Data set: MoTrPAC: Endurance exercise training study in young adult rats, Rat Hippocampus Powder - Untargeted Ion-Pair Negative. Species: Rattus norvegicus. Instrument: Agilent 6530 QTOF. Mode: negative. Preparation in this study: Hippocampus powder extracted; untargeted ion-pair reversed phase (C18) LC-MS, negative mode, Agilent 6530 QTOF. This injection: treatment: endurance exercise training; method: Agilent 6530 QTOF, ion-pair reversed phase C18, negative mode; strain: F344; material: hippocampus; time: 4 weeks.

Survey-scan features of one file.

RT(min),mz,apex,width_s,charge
8.09,363.054,3.2e3,5,-
8.09,754.060,3.0e3,6,1
8.09,763.059,2.4e3,4,1
8.09,749.094,1.9e3,4,-
8.09,811.038,1.9e3,5,-
8.09,461.976,1.6e3,5,-
8.09,1154.109,1.5e3,6,-
8.09,826.049,1.4e3,7,-
8.09,1148.098,1.4e3,7,-
8.09,867.049,1.3e3,10,-
8.09,854.048,1.1e3,9,-
8.09,532.004,1.0e3,8,-
8.09,1178.097,1.0e3,7,-
8.10,917.048,1.9e3,8,-
8.10,460.021,1.3e3,7,-
8.10,911.029,1.3e3,7,-
8.10,830.056,1.3e3,7,-
8.10,852.035,1.1e3,8,-
8.12,848.035,1.7e3,6,-
8.12,791.054,1.0e3,7,-
8.14,699.074,1.6e3,7,-
8.15,721.057,1.2e3,8,-
8.15,1002.025,9.7e2,9,-
8.19,463.011,1.5e3,19,-
8.30,161.914,1.0e3,18,-
8.35,434.073,1.6e3,5,-
8.35,658.260,1.2e3,10,1
8.35,422.998,1.2e3,21,-
8.39,130.944,2.6e3,15,-
8.39,505.001,1.3e3,17,-
8.40,61.989,4.4e3,15,-
8.44,1051.948,2.9e3,6,1
8.44,1062.019,1.4e3,4,-
8.49,1097.104,1.8e3,12,-
8.49,814.075,1.6e3,14,-
8.49,710.119,1.5e3,12,-
8.49,65.150,1.4e3,8,-
8.49,718.107,1.1e3,12,-
8.49,1120.079,1.1e3,4,-
8.50,1070.149,3.4e3,11,1
8.50,797.103,2.3e3,13,-
8.50,628.090,2.1e3,6,-
8.50,461.997,1.9e3,12,-
8.50,63.616,1.6e3,9,-
8.50,93.863,1.6e3,5,-
8.50,91.700,1.5e3,8,-
8.50,319.038,1.5e3,9,-
8.50,1077.180,1.5e3,11,-
8.50,1013.165,1.5e3,9,-
8.50,62.014,1.3e3,7,-
8.50,83.250,1.2e3,7,-
8.50,52.854,1.2e3,9,-
8.50,537.082,1.1e3,7,-
8.50,83.127,1.0e3,5,-
8.52,59.881,4.6e3,6,-
8.52,61.697,3.5e3,8,-
8.52,60.038,3.2e3,6,-
8.52,79.268,3.2e3,6,-
8.52,1059.157,3.0e3,9,2
8.52,59.853,2.6e3,5,-
8.52,80.507,2.6e3,6,-
8.52,62.333,2.6e3,8,-
8.52,78.961,2.3e3,9,-
8.52,368.038,2.2e3,15,-
8.52,125.729,1.6e3,6,-
8.52,80.685,1.6e3,8,-
8.52,886.124,1.6e3,10,-
8.52,60.747,1.5e3,6,-
8.52,91.888,1.5e3,6,-
8.52,102.304,1.5e3,5,-
8.52,60.906,1.3e3,8,-
8.52,102.367,1.2e3,5,-
8.52,93.770,1.2e3,5,-
8.52,165.739,1.1e3,7,-
8.52,127.645,1.1e3,5,-
8.52,89.558,1.0e3,5,-
8.52,51.300,9.8e2,6,-
8.54,60.010,4.7e3,6,-
8.54,587.149,3.8e3,9,-
8.54,60.117,3.6e3,6,-
8.54,1056.186,3.5e3,12,1
8.54,59.802,3.2e3,6,-
8.54,80.565,3.2e3,6,-
8.54,80.625,3.0e3,7,-
8.54,124.246,2.9e3,6,-
8.54,79.209,2.8e3,5,-
8.54,61.776,2.7e3,6,-
8.54,89.744,2.5e3,6,-
8.54,61.221,2.5e3,7,-
8.54,60.065,2.4e3,5,-
8.54,89.836,2.4e3,7,-
8.54,61.856,2.3e3,7,-
8.54,89.650,2.2e3,5,-
8.54,79.151,2.1e3,6,-
8.54,102.238,2.0e3,6,-
8.54,100.743,2.0e3,5,-
8.54,80.743,1.9e3,4,-
8.54,443.984,1.9e3,9,-
8.54,124.309,1.9e3,5,-
8.54,79.386,1.8e3,5,-
8.54,79.442,1.6e3,5,-
8.54,100.676,1.5e3,4,-
8.54,100.808,1.5e3,4,-
8.54,1054.200,1.5e3,8,-
8.54,125.868,1.5e3,5,-
8.54,100.614,1.2e3,6,-
8.54,107.481,1.2e3,6,-
8.54,96.970,1.2e3,8,-
8.54,62.973,1.1e3,5,-
8.54,81.751,1.1e3,6,-
8.54,79.510,1.1e3,5,-
8.54,1140.107,1.0e3,9,-
8.54,149.727,1.0e3,4,-
8.55,61.115,3.7e3,7,-
8.55,61.062,3.4e3,7,-
8.55,1070.650,3.1e3,10,-
8.55,61.617,2.7e3,8,-
8.55,62.281,2.0e3,8,-
8.55,126.578,1.9e3,7,-
8.55,80.447,1.8e3,7,-
8.55,707.137,1.8e3,11,-
8.55,62.175,1.6e3,6,-
8.55,666.102,1.4e3,11,-
8.55,60.195,1.4e3,4,-
8.55,102.042,1.3e3,5,-
8.55,127.431,1.3e3,6,-
8.55,125.407,1.3e3,4,-
8.55,63.564,1.0e3,7,-
8.55,505.049,9.7e2,11,-
8.57,63.455,3.3e3,9,-
8.57,1160.140,3.1e3,13,1
8.57,81.872,2.6e3,8,-
8.57,793.047,2.4e3,11,-
8.57,62.226,2.2e3,8,-
8.57,61.537,2.0e3,5,-
8.57,63.294,1.9e3,9,-
8.57,81.811,1.8e3,8,-
8.57,81.931,1.6e3,4,-
8.57,63.506,1.6e3,8,-
8.57,64.746,1.4e3,8,-
8.57,51.374,1.4e3,7,-
8.57,127.363,1.3e3,7,-
8.57,81.990,1.3e3,7,-
8.57,51.228,1.2e3,8,-
8.57,472.085,1.2e3,8,-
8.57,126.472,1.1e3,5,-
8.57,76.129,1.1e3,7,-
8.59,888.633,4.2e3,10,2
8.59,1096.102,4.1e3,12,-
8.59,1081.139,3.8e3,11,2
8.59,899.625,3.8e3,7,2
8.59,1182.121,2.7e3,10,1
8.59,885.624,2.1e3,9,-
8.59,66.702,1.6e3,8,-
8.59,63.401,1.6e3,7,-
8.59,52.927,1.5e3,7,-
8.59,576.075,1.1e3,10,-
8.59,66.867,1.1e3,9,-
8.59,105.057,9.7e2,7,-
8.60,813.073,4.3e3,14,-
8.60,606.085,4.2e3,14,-
8.60,1100.116,4.1e3,10,1
8.60,504.046,3.6e3,13,-
8.60,731.078,2.7e3,12,1
8.60,1084.649,2.4e3,6,-
8.60,896.616,2.1e3,12,2
8.60,1098.099,1.9e3,12,1
8.60,516.051,1.8e3,9,-
8.60,670.092,1.8e3,12,-
8.60,1120.084,1.7e3,5,-
8.60,1092.627,1.5e3,5,-
8.60,558.064,1.5e3,9,-
8.60,907.614,1.4e3,11,-
8.60,815.023,1.2e3,15,-
8.60,1162.083,1.1e3,9,-
8.60,926.333,1.0e3,8,-
8.60,778.094,1.0e3,12,-
8.60,499.989,9.7e2,8,-
8.62,450.042,4.4e3,17,-
8.62,794.059,2.9e3,14,1
8.62,1163.105,2.8e3,9,1
8.62,526.028,2.8e3,15,-
8.62,816.046,2.7e3,9,1
8.62,1106.126,2.4e3,14,1
8.62,608.030,1.9e3,8,-
8.62,529.003,1.8e3,9,-
8.62,853.220,1.8e3,12,-
8.62,507.021,1.5e3,12,-
8.62,1118.084,1.5e3,7,-
8.62,509.997,1.2e3,8,-
8.62,1198.086,1.1e3,7,-
8.62,953.145,1.1e3,13,-
8.64,513.037,3.8e3,11,1
8.64,709.118,3.4e3,15,-
8.64,516.012,3.2e3,11,-
8.64,453.016,2.1e3,16,-
8.64,835.058,1.9e3,16,1
8.64,915.110,1.7e3,4,-
8.64,822.062,1.7e3,8,-
8.64,1191.102,1.3e3,6,-
8.64,568.047,1.2e3,6,-
8.64,975.131,1.2e3,8,-
8.64,901.026,1.1e3,7,-
8.64,1122.104,1.1e3,5,-
8.64,466.014,1.0e3,11,-
8.64,543.998,9.8e2,9,-
8.65,532.044,4.0e3,11,-
8.65,885.057,3.4e3,11,1
8.65,1185.091,2.3e3,7,-
8.65,1011.311,2.3e3,7,-
8.65,535.019,2.1e3,15,-
8.65,879.037,1.6e3,7,1
8.65,586.049,1.4e3,16,-
8.65,1096.288,1.3e3,10,-
8.65,611.005,1.3e3,8,-
8.65,617.022,1.2e3,7,-
8.65,837.007,1.1e3,3,-
8.65,1055.008,9.7e2,10,-
8.67,819.086,2.2e3,16,-
8.67,614.046,1.9e3,9,-
8.67,690.032,1.3e3,9,-
8.69,964.015,1.0e3,8,-
8.70,61.989,4.7e3,24,-
8.70,970.032,2.0e3,7,-
8.74,600.989,1.3e3,20,-
8.75,306.077,2.2e3,8,-
8.75,875.200,1.7e3,7,1
8.75,897.187,1.2e3,8,-
8.75,685.967,1.1e3,12,-
8.77,130.945,1.9e3,17,-
8.77,528.138,1.7e3,7,-
8.79,161.914,1.3e3,7,-
8.84,59.015,1.0e3,18,-
8.95,675.109,1.9e3,4,-
8.95,697.088,1.1e3,5,-
8.97,328.047,2.1e3,6,-
8.97,528.139,1.5e3,7,-
8.97,413.023,1.4e3,5,-
8.98,1002.170,4.0e3,5,-
8.98,962.181,3.6e3,5,-
8.98,671.076,2.7e3,11,-
8.98,984.161,2.2e3,5,-
8.98,996.177,1.7e3,12,-
8.98,753.083,1.4e3,10,-
8.98,1004.169,1.3e3,8,-
8.98,762.068,1.3e3,7,-
8.98,734.066,1.0e3,13,-
8.98,871.174,1.0e3,9,-
8.98,1006.151,1.0e3,5,-
9.00,974.205,1.7e3,9,1
9.00,1118.307,1.7e3,5,1
9.00,733.052,1.4e3,13,-
9.02,667.065,3.3e3,10,1
9.02,650.098,2.4e3,10,-
9.02,1102.744,1.1e3,8,2
9.02,1091.753,9.8e2,11,-
9.03,652.171,3.8e3,8,1
9.05,844.358,2.2e3,10,1
9.05,948.174,1.5e3,9,1
9.05,482.103,1.2e3,7,-
9.07,261.074,3.5e3,7,-
9.07,773.197,2.1e3,6,1
9.07,275.089,2.1e3,6,-
9.07,669.062,1.7e3,7,1
9.07,939.206,1.6e3,9,-
9.07,731.102,1.5e3,12,-
9.07,909.222,1.5e3,6,1
9.07,802.309,1.4e3,13,-
9.07,1090.753,1.3e3,7,2
9.07,931.204,1.2e3,7,1
9.07,928.716,9.7e2,7,2
9.08,651.097,1.4e3,12,-
9.08,1101.741,1.3e3,8,-
9.08,661.127,1.3e3,7,-
9.08,947.185,1.0e3,8,-
9.10,554.124,4.6e3,7,1
9.10,247.058,2.4e3,7,-
9.10,881.191,1.5e3,7,1
9.10,1007.242,1.5e3,7,-
9.10,895.205,1.2e3,8,-
9.10,903.171,1.0e3,7,-
9.10,303.121,1.0e3,4,-
9.10,1166.273,1.0e3,7,-
9.10,802.317,9.7e2,8,-
9.13,637.128,9.6e2,12,-
9.15,1097.254,3.1e3,5,1
9.15,1119.237,2.2e3,5,1
9.15,397.037,1.5e3,7,-
9.15,1141.219,1.3e3,4,1
9.15,507.084,1.3e3,6,-
9.15,789.103,1.1e3,6,-
9.15,756.052,9.7e2,14,-
9.17,1038.021,4.1e3,8,1
9.17,1170.203,1.3e3,4,-
9.17,1148.219,1.3e3,5,-
9.18,117.020,4.1e3,9,-
9.20,866.145,2.1e3,7,-
9.20,279.010,1.6e3,5,-
9.20,747.105,1.0e3,5,1
9.22,844.162,4.7e3,6,1
9.22,1033.217,2.4e3,6,1
9.22,1077.179,1.9e3,6,1
9.22,304.062,1.8e3,6,-
9.22,621.045,1.1e3,6,-
9.23,1055.198,3.7e3,5,1
9.23,654.082,2.5e3,5,-
9.23,768.127,2.4e3,5,-
9.23,632.100,2.4e3,4,-
9.23,769.092,2.0e3,5,1
9.23,564.064,1.3e3,8,-
9.23,865.119,1.3e3,5,-
9.23,887.106,1.2e3,4,-
9.23,443.048,1.1e3,5,-
9.23,843.135,9.9e2,4,-
9.25,557.092,1.9e3,7,-
9.25,421.064,1.5e3,5,-
9.27,1079.177,3.2e3,4,1
9.27,236.024,3.2e3,6,-
9.27,1035.214,2.5e3,5,-
9.27,931.136,2.0e3,5,-
9.27,1101.160,1.7e3,3,-
9.27,960.198,1.3e3,9,-
9.27,415.112,1.2e3,7,-
9.28,859.070,3.6e3,4,1
9.28,868.140,3.4e3,5,1
9.28,720.102,2.2e3,5,-
9.28,717.125,2.0e3,4,-
9.28,953.119,1.8e3,4,-
9.28,322.045,1.7e3,5,-
9.28,404.151,1.6e3,5,-
9.28,714.089,1.5e3,4,1
9.28,711.110,1.3e3,5,-
9.28,805.080,1.2e3,4,-
9.30,61.989,3.4e3,7,-
9.30,711.031,3.1e3,5,-
9.30,783.095,1.6e3,5,-
9.30,973.114,1.1e3,6,1
9.30,683.166,1.0e3,6,-
9.30,821.052,1.0e3,5,-
9.32,1197.050,2.0e3,7,1
9.32,650.026,1.9e3,4,-
9.32,951.131,1.5e3,6,-
9.32,934.092,1.2e3,9,-
9.32,685.004,1.0e3,3,-
9.33,133.015,3.4e3,5,-
9.33,912.112,1.3e3,13,-
9.33,665.993,1.1e3,4,-
9.35,1054.019,2.3e3,4,1
9.35,1169.056,9.8e2,5,-
9.37,981.086,4.2e3,9,-
9.37,785.064,3.2e3,7,-
9.37,664.973,1.7e3,6,-
9.37,1177.198,1.7e3,9,1
9.37,810.167,1.5e3,5,-
9.37,1003.075,1.2e3,8,-
9.37,1024.113,9.7e2,8,-
9.38,823.081,2.0e3,7,-
9.38,778.046,2.0e3,8,1
9.40,643.118,3.2e3,7,1
9.40,841.058,1.5e3,9,-
9.42,819.071,3.7e3,9,1
9.42,1016.098,1.9e3,11,1
9.42,1142.117,1.2e3,6,-
9.42,837.043,1.1e3,7,-
9.43,994.117,2.9e3,7,1
9.43,614.131,1.8e3,3,-
9.43,259.023,1.7e3,4,-
9.43,976.114,1.6e3,11,1
9.43,1096.047,1.5e3,13,-
9.45,521.106,3.4e3,13,-
9.45,931.163,2.9e3,5,1
9.45,580.057,2.2e3,10,1
9.45,742.115,2.1e3,8,-
9.45,732.068,1.9e3,7,-
9.45,1038.081,1.6e3,12,-
9.45,755.109,1.6e3,7,-
9.47,1022.114,4.7e3,10,1
9.47,302.099,4.2e3,8,1
9.47,499.129,2.3e3,8,-
9.47,563.088,2.0e3,11,-
9.47,953.136,2.0e3,11,1
9.47,284.089,1.4e3,7,-
9.47,890.135,1.2e3,6,-
9.48,477.148,1.2e3,6,-
9.50,1095.043,4.4e3,15,-
9.50,696.159,1.1e3,5,-
9.52,759.114,2.1e3,7,-
9.52,688.058,1.5e3,7,-
9.52,740.117,1.4e3,8,1
9.52,546.105,1.4e3,8,-
9.52,718.141,1.4e3,6,1
9.52,929.052,1.0e3,5,-
9.53,1004.116,4.3e3,6,1
9.53,1000.111,3.9e3,5,1
9.53,1028.105,3.6e3,6,1
9.53,612.065,2.8e3,7,-
9.53,387.043,2.4e3,8,-
9.53,1026.099,2.1e3,6,1
9.53,710.041,2.0e3,6,-
9.53,130.051,1.8e3,14,-
